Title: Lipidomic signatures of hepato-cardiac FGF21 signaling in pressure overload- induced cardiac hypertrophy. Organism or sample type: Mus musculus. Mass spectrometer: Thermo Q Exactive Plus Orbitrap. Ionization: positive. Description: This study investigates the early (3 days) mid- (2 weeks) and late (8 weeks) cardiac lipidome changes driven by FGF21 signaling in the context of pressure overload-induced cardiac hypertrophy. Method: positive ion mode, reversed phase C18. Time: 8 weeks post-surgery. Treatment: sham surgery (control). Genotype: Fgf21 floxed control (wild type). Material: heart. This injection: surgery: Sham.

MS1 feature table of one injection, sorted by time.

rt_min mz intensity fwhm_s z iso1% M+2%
1.14 286.2376 4.8e6 8 - - -
1.14 201.1680 3.0e6 15 - - -
1.14 162.1278 2.9e6 17 - - -
1.14 240.2322 2.9e6 10 - - -
1.14 318.3156 2.9e6 10 - - -
1.18 408.3623 6.6e7 6 - - -
1.18 284.3310 4.8e7 6 1 20 -
1.18 272.2583 1.8e7 11 1 18 -
1.21 360.3626 1.9e9 9 1 27 3
1.21 326.3417 1.1e8 8 - - -
1.21 328.3573 3.0e7 9 - - -
1.21 376.3570 1.5e7 6 - - -
1.21 334.3102 6.1e6 6 - - -
1.21 496.3320 5.7e6 8 - - -
1.24 496.3398 1.2e8 8 1 27 -
1.24 400.3421 2.2e7 8 - - -
1.24 270.2427 1.9e7 6 - - -
1.24 328.3211 5.3e6 11 - - -
1.27 286.3104 4.2e7 7 - - -
1.27 191.1544 3.5e7 17 - - -
1.27 184.1334 2.2e7 17 - - -
1.27 222.1602 1.9e7 17 - - -
1.27 203.1545 1.9e7 17 - - -
1.27 152.1071 1.9e7 17 - - -
1.27 236.1758 1.6e7 17 - - -
1.27 394.3236 1.5e7 15 1 26 32
1.27 205.1701 1.4e7 17 1 16 -
1.27 358.3480 1.2e7 7 1 23 -
1.27 426.3580 1.2e7 6 - - -
1.27 512.4163 9.6e6 6 - - -
1.27 225.1962 8.8e6 28 - - -
1.27 197.1650 8.4e6 17 - - -
1.27 168.1384 7.7e6 17 - - -
1.27 224.1758 7.2e6 17 - - -
1.27 237.1599 7.0e6 17 - - -
1.27 522.3560 6.8e6 9 - - -
1.27 292.2495 5.9e6 17 - - -
1.27 195.1494 5.7e6 44 - - -
1.27 228.1708 5.6e6 17 - - -
1.27 186.1490 5.4e6 17 - - -
1.27 374.3415 5.2e6 8 - - -
1.27 194.1654 5.1e6 17 - - -
1.27 238.1914 4.8e6 17 - - -
1.27 217.1701 4.8e6 15 - - -
1.27 165.1388 4.6e6 17 - - -
1.27 256.2020 4.5e6 15 - - -
1.27 250.1914 4.3e6 17 - - -
1.27 209.1650 4.2e6 28 - - -
1.27 204.1497 4.1e6 15 - - -
1.27 179.1180 4.0e6 17 - - -
1.27 210.1966 3.7e6 15 - - -
1.27 158.1177 3.1e6 17 - - -
1.27 162.1278 3.1e6 7 - - -
1.27 219.1493 2.7e6 15 - - -
1.27 239.2118 2.6e6 15 - - -
1.30 270.3155 7.7e7 9 - - -
1.30 256.2998 1.3e7 8 - - -
1.36 360.3623 8.9e9 8 1 27 4
1.36 268.2997 2.2e7 8 - - -
1.36 782.7136 3.8e6 11 - - -
1.40 374.3780 2.6e6 12 - - -
1.43 328.3210 1.6e8 8 1 22 -
1.43 286.2762 4.6e7 13 - - -
1.43 613.6253 3.7e7 6 1 41 -
1.43 510.3560 6.0e6 6 - - -
1.43 614.4842 3.0e6 13 - - -
1.46 286.3101 2.8e8 8 1 20 2
1.46 571.6147 7.7e7 6 1 38 8
1.46 570.4584 3.1e6 6 - - -
1.49 526.4320 3.4e6 8 - - -
1.52 482.4055 3.0e6 9 - - -
1.59 304.2999 1.4e7 33 - - -
1.62 388.3940 5.7e7 12 1 28 4
1.62 664.2212 3.1e7 6 - - -
1.62 372.3474 2.3e7 6 1 24 -
1.62 662.2241 1.9e7 6 - - -
1.62 666.2179 1.9e7 6 - - -
1.62 300.2897 6.0e6 10 - - -
1.62 672.5266 3.8e6 6 - - -
1.65 312.3624 8.1e6 6 - - -
1.68 628.5006 5.7e6 6 - - -
1.72 524.3713 1.3e8 8 1 28 -
1.72 428.3739 9.3e6 8 1 27 -
1.72 584.4742 7.1e6 6 - - -
1.78 482.3248 7.6e6 6 - - -
1.78 256.2635 5.1e6 9 1 19 -
1.81 496.4213 4.4e6 8 - - -
1.87 282.2791 1.4e7 6 - - -
1.87 270.3155 3.6e6 8 - - -
1.91 388.3939 1.1e9 8 1 29 4
1.97 228.1959 4.4e6 36 - - -
2.00 642.5162 7.1e6 6 - - -
2.03 356.3525 4.3e7 8 1 23 -
2.03 598.4900 6.0e6 6 - - -
2.07 314.3053 1.4e7 6 - - -
2.35 400.3789 1.1e7 8 1 27 -
2.35 340.3939 7.1e6 8 - - -
2.38 416.4254 4.5e6 6 - - -
2.48 458.4723 6.9e7 8 1 34 -
2.48 284.2948 6.4e6 8 - - -
2.67 185.1650 3.7e6 212 1 12 -
2.67 264.2071 3.4e6 210 1 19 -
2.67 171.1494 3.3e6 269 - - -
2.67 248.2122 2.8e6 210 - - -
2.67 235.1918 2.6e6 28 - - -
2.70 341.3527 7.0e7 6 1 24 -
2.76 228.1708 1.8e7 178 1 11 -
2.76 242.1864 8.0e6 178 1 11 -
2.76 223.1636 5.7e6 178 - - -
2.76 238.1551 5.0e6 178 1 13 -
2.76 185.1287 4.5e6 179 - - -
2.76 186.1240 4.1e6 13 - - -
2.76 199.1444 4.0e6 210 - - -
2.76 214.1552 3.8e6 44 - - -
2.76 190.1342 3.0e6 179 - - -
2.76 250.2026 2.7e6 181 - - -
2.80 284.2948 2.7e7 6 - - -
2.86 486.5039 6.6e6 6 - - -
2.89 391.2846 3.3e7 6 - - -
3.27 368.4253 3.5e7 8 1 26 -
3.33 167.1181 3.5e6 263 - - -
3.52 369.3842 3.1e7 11 1 24 -
3.52 152.1072 2.2e7 267 - - -
3.52 166.1229 9.9e6 265 - - -
3.52 181.1338 8.8e6 265 - - -
3.52 195.1495 7.6e6 265 - - -
3.52 157.1418 6.8e6 267 - - -
3.52 484.4843 6.2e6 9 - - -
3.52 212.1647 3.7e6 263 - - -
3.52 176.1186 3.0e6 261 - - -
3.55 338.3418 3.2e7 7 1 24 -
3.55 198.1492 1.2e7 265 1 13 -
3.55 217.1702 8.6e6 181 1 14 -
3.55 154.1229 7.3e6 267 - - -
3.55 204.1498 6.2e6 265 1 13 -
3.55 270.2176 5.9e6 179 1 15 -
3.55 160.1123 4.4e6 265 1 13 -
3.55 207.1494 3.7e6 263 - - -
3.55 284.2333 3.6e6 179 1 16 -
3.61 191.1545 6.0e7 263 1 13 1
3.61 222.1603 4.5e7 178 - - -
3.61 203.1545 4.0e7 179 1 13 2
3.61 236.1759 3.4e7 179 1 14 -
3.61 184.1335 3.1e7 265 1 11 -
3.61 177.1389 3.0e7 265 1 12 3
3.61 205.1701 2.4e7 263 1 14 -
3.61 211.1807 1.6e7 265 1 14 -
3.61 246.1966 1.4e7 263 1 15 -
3.61 225.1962 1.4e7 263 1 13 -
3.61 292.2495 1.2e7 232 1 16 -
3.61 176.1437 1.2e7 261 1 14 30
3.61 237.1600 1.2e7 261 1 14 -
3.61 197.1651 1.1e7 265 - - -
3.61 168.1385 1.1e7 263 - - -
3.61 224.1759 1.1e7 265 1 14 -
3.61 256.2020 1.1e7 178 1 13 11
3.61 186.1491 9.2e6 263 - - -
3.61 250.1915 8.9e6 208 - - -
3.61 194.1654 8.6e6 212 - - -
3.61 237.1710 8.3e6 263 - - -
3.61 218.1654 8.1e6 265 - - -
3.61 179.1181 8.0e6 210 1 11 -
3.61 165.1389 7.4e6 263 - - -
3.61 238.1914 7.4e6 263 1 14 -
3.61 214.1803 7.1e6 265 - - -
3.61 162.1279 6.9e6 210 1 10 -
3.61 178.1341 6.9e6 208 1 11 -
3.61 209.1651 6.5e6 265 1 14 -
3.61 258.2064 6.3e6 263 1 16 -
3.61 241.1911 6.3e6 179 1 16 -
3.61 221.1651 6.3e6 263 - - -
3.61 174.1280 6.1e6 263 1 14 -
3.61 252.2183 6.1e6 178 - - -
3.61 251.1867 5.9e6 263 - - -
3.61 241.2023 5.8e6 179 - - -
3.61 184.1697 5.5e6 263 1 12 -
3.61 227.1755 5.4e6 208 1 12 -
3.61 263.2231 5.4e6 210 1 16 -
3.61 306.2652 5.2e6 181 - - -
3.61 292.2132 5.1e6 208 1 16 24
3.61 276.2071 5.0e6 210 1 17 -
3.61 249.2075 4.8e6 261 1 15 -
3.61 206.1654 4.8e6 263 - - -
3.61 193.1338 4.8e6 263 - - -
3.61 219.1858 4.6e6 263 - - -
3.61 151.1232 4.5e6 261 - - -
3.61 161.1075 4.5e6 263 - - -
3.61 208.1810 4.4e6 261 - - -
3.61 219.1495 4.4e6 263 - - -
3.61 239.2118 4.4e6 265 1 16 -
3.61 244.1908 4.3e6 259 1 13 -
3.61 182.1543 4.2e6 263 1 12 -
3.61 223.1806 4.1e6 282 - - -
3.61 211.1443 4.1e6 263 - - -
3.61 248.1759 4.1e6 210 1 13 -
3.61 158.1177 4.1e6 265 - - -
3.61 199.1808 4.0e6 263 - - -
3.61 170.1541 4.0e6 263 - - -
3.61 278.2340 4.0e6 230 1 17 -
3.61 234.1855 3.9e6 143 - - -
3.61 252.2071 3.9e6 261 - - -
3.61 251.1756 3.8e6 210 1 13 -
3.61 160.1334 3.7e6 265 - - -
3.61 263.2119 3.6e6 180 - - -
3.61 179.1545 3.6e6 265 - - -
3.61 260.2122 3.5e6 261 1 17 -
3.61 182.1655 3.4e6 263 - - -
3.61 261.1962 3.4e6 210 1 16 -
3.61 192.1497 3.4e6 263 - - -
3.61 213.1599 3.3e6 212 - - -
3.61 180.1497 3.3e6 263 - - -
3.61 235.1807 3.2e6 212 - - -
3.61 235.1919 3.0e6 62 - - -
3.61 220.1699 3.0e6 143 - - -
3.61 206.1542 2.9e6 145 - - -
3.61 262.1915 2.8e6 210 - - -
3.61 253.2023 2.8e6 261 - - -
3.61 279.2180 2.7e6 208 - - -
3.61 221.1762 2.6e6 138 - - -
3.61 264.2183 2.6e6 100 - - -
3.61 197.1288 2.6e6 225 - - -
3.61 193.1702 2.6e6 263 - - -
3.65 200.1647 3.4e7 265 1 12 -
3.65 163.1232 9.5e6 263 - - -
3.65 232.1810 9.0e6 265 1 16 -
3.65 210.1967 5.4e6 263 - - -
3.65 277.2024 4.8e6 212 - - -
3.65 265.2023 4.6e6 263 - - -
4.02 852.5553 3.4e6 7 1 61 -
4.15 514.5352 4.5e7 6 1 38 -
4.21 828.5553 1.7e7 7 1 49 12
4.43 878.5708 3.4e7 8 1 58 17
4.43 786.5083 1.3e7 8 1 51 -
4.46 804.5551 7.5e6 10 1 49 -
4.49 397.4155 7.2e7 6 1 26 -
4.49 512.5158 1.8e7 6 1 33 -
4.55 778.5395 1.3e7 9 1 49 -
4.55 157.1338 3.9e6 267 - - -
4.62 153.1388 4.8e6 265 - - -
4.64 780.5546 5.7e6 9 1 49 -
4.64 836.5240 4.5e6 6 - - -
4.68 701.5604 6.2e6 8 1 46 -
4.71 854.5709 2.0e7 9 1 55 15
4.77 804.5552 3.4e7 13 1 50 12
4.77 413.3927 3.0e6 8 - - -
4.80 880.5865 8.9e6 7 1 55 16
4.80 196.1811 3.4e6 263 - - -
4.93 830.5648 1.2e9 8 1 48 11
4.93 184.0735 1.7e7 8 - - -
4.96 762.5084 1.5e7 9 1 46 -
4.96 812.5251 6.5e6 8 1 58 -
5.02 730.5394 3.3e6 10 1 44 -
5.02 852.5517 2.6e6 15 1 50 -
5.12 689.5604 5.1e6 9 1 41 -
5.18 792.5552 3.7e7 9 1 50 13
5.24 788.5225 3.6e8 8 1 48 12
5.24 756.5553 1.2e7 23 1 49 11
5.24 184.0736 5.3e6 11 - - -
5.24 903.6236 4.3e6 8 1 54 -
5.24 647.5044 3.5e6 8 - - -
5.24 623.5044 2.6e6 10 - - -
5.28 806.5698 1.3e8 8 1 50 14
5.28 780.5559 2.6e7 10 1 46 11
5.28 856.5864 1.9e7 8 1 55 17
5.37 832.5864 1.9e7 9 1 53 14
5.37 818.5708 1.1e7 13 1 53 15
5.43 575.5043 4.3e6 9 1 42 -
5.49 782.5705 9.0e7 9 1 47 12
5.49 814.5756 9.7e6 9 1 47 12
5.53 304.2998 4.4e6 8 - - -
5.53 182.1179 4.3e6 265 - - -
5.53 768.5551 3.6e6 9 1 47 -
5.59 814.5397 9.3e6 9 1 51 -
5.62 764.5240 1.1e7 9 1 47 11
5.68 776.5242 5.1e6 11 1 44 -
5.71 790.5401 8.1e6 9 1 51 -
5.71 816.5914 2.7e6 15 1 56 -
5.71 155.1182 2.5e6 265 - - -
5.75 744.5550 4.7e6 8 1 45 -
5.75 794.5716 3.1e6 9 - - -
5.75 828.5510 2.7e6 27 - - -
5.81 703.5766 1.0e8 8 1 39 9
5.84 806.5656 3.0e9 12 1 47 11
5.84 184.0734 5.1e7 14 1 5 -
5.88 425.4464 1.6e7 8 1 31 -
5.88 369.3515 3.3e6 10 - - -
5.88 740.5234 2.5e6 12 1 52 -
5.91 772.5291 4.1e7 8 1 43 10
5.91 304.2997 7.8e6 10 1 23 -
5.91 333.3342 3.5e6 12 - - -
5.94 706.5392 1.2e7 10 1 41 -
5.98 778.5758 2.6e6 10 1 40 -
6.01 832.5822 3.4e8 10 1 50 14
6.10 729.5919 1.5e7 12 1 42 10
6.10 198.1490 1.0e7 62 1 13 -
6.17 836.5445 2.7e7 10 1 49 15
6.17 734.5134 2.9e6 8 1 51 -
6.17 792.5546 2.5e6 8 1 57 -
6.20 732.5552 2.3e7 14 1 42 10
6.20 766.5751 4.1e6 10 1 55 -
6.27 764.5235 7.9e8 10 1 47 12
6.27 627.5356 3.6e7 8 1 40 9
6.27 858.6012 1.3e7 10 1 53 16
6.27 623.5042 8.3e6 10 1 39 11
6.27 904.5915 8.2e6 8 1 53 15
6.27 879.6230 7.1e6 12 1 55 19
6.27 887.5652 6.5e6 8 1 56 -
6.30 782.5678 1.2e9 10 1 48 14
6.30 184.0734 3.2e7 12 1 7 -
6.33 748.5290 3.3e6 10 - - -
6.36 722.5134 3.7e6 8 1 48 -
6.40 808.5840 3.5e8 12 1 51 13
6.43 790.5366 4.0e8 8 1 43 11
6.43 820.5847 1.0e7 11 - - -
6.43 905.6389 4.5e6 10 1 55 17
6.43 649.5200 4.3e6 10 1 46 -
6.43 742.5759 2.5e6 11 1 50 -
6.46 705.5919 2.6e7 8 1 38 7
6.49 603.5353 5.7e6 8 1 44 -
6.53 790.5708 4.1e8 11 1 48 14
6.56 758.5687 5.1e8 13 1 44 10
6.56 577.5198 3.1e7 13 1 36 7
6.56 834.6014 1.2e7 15 1 52 13
6.56 766.5600 5.3e6 11 1 45 -
6.59 864.6330 2.9e6 11 1 51 21
6.62 304.2997 8.2e6 10 1 22 -
6.62 812.5430 2.9e6 12 1 47 -
6.68 816.5555 4.8e6 8 1 48 -
6.72 820.5852 1.1e8 10 1 50 13
6.72 816.5912 5.0e7 11 1 50 14
6.72 717.5919 1.7e7 9 1 44 10
6.72 640.5883 3.2e6 8 - - -
6.75 784.5860 1.9e8 12 1 48 12
6.75 740.5243 4.3e7 10 1 46 11
6.75 651.5357 5.5e6 10 1 44 -
6.75 965.6602 3.8e6 10 1 59 -
6.75 867.5868 3.0e6 10 1 54 -
6.81 846.6017 3.2e6 13 1 54 -
6.85 720.5550 7.7e6 11 1 41 10
6.88 792.5904 1.6e8 13 1 50 13
6.91 766.5397 4.4e7 11 1 48 11
6.97 170.1541 3.2e6 104 - - -
7.00 716.5240 1.7e7 10 1 42 9
7.00 792.5559 4.2e6 6 1 50 -
7.03 808.5859 6.5e7 11 1 50 12
7.03 818.6068 2.4e7 11 1 50 14
7.07 748.5276 4.3e8 10 1 47 13
7.07 1496.0492 7.8e6 10 1 77 37
7.07 863.6286 5.5e6 10 1 57 15
7.07 607.5094 2.7e6 10 1 42 -
7.07 266.2842 2.7e6 10 - - -
7.07 364.2611 2.6e6 10 - - -
7.10 766.5754 4.6e7 11 1 47 13
7.10 603.5356 2.7e6 23 1 38 -
7.13 746.5719 4.0e6 21 1 48 -
7.16 244.1908 3.5e6 78 - - -
7.19 778.5397 4.4e7 9 1 50 12
7.19 176.1185 3.0e6 104 - - -
7.22 796.5862 2.0e7 11 1 45 12
7.22 205.1700 1.9e7 104 - - -
7.22 742.5402 1.2e7 11 1 45 11
7.22 228.1708 1.0e7 61 - - -
7.22 292.2131 4.3e6 78 - - -
7.22 151.1232 3.8e6 104 - - -
7.22 804.5913 3.2e6 13 1 49 -
7.22 192.1496 2.8e6 78 - - -
7.22 235.1918 2.5e6 46 - - -
7.25 774.5447 2.1e8 11 1 49 13
7.25 810.6024 6.6e6 15 1 50 12
7.25 207.1493 3.5e6 104 - - -
7.29 194.1654 6.9e6 78 1 13 -
7.29 204.1497 5.4e6 104 - - -
7.29 161.1075 4.0e6 80 - - -
7.29 238.1550 3.2e6 63 - - -
7.32 203.1545 3.2e7 78 1 14 -
7.32 225.1962 1.1e7 104 1 14 -
7.32 232.1809 8.5e6 104 1 16 -
7.32 256.2019 8.4e6 78 - - -
7.32 218.1653 7.2e6 104 - - -
7.32 217.1701 7.0e6 78 - - -
7.32 165.1388 6.5e6 78 - - -
7.32 251.1866 5.1e6 78 1 16 -
7.32 241.1911 5.0e6 78 1 15 15
7.32 241.2022 4.5e6 63 - - -
7.32 184.1697 4.4e6 80 - - -
7.32 263.2230 4.3e6 78 - - -
7.32 227.1754 4.1e6 78 1 14 -
7.32 249.2074 4.1e6 104 - - -
7.32 208.1810 3.7e6 78 1 14 -
7.32 248.1758 3.4e6 80 - - -
7.32 822.6024 3.4e6 11 1 44 -
7.32 252.2070 3.1e6 78 - - -
7.32 261.1961 3.0e6 78 - - -
7.32 251.1754 2.6e6 104 - - -
7.35 191.1544 4.6e7 104 1 13 -
7.35 246.1965 1.2e7 104 1 16 -
7.35 198.1491 1.1e7 42 - - -
7.35 237.1599 1.1e7 78 - - -
7.35 163.1231 9.2e6 104 1 11 -
7.35 176.1436 8.9e6 104 - - -
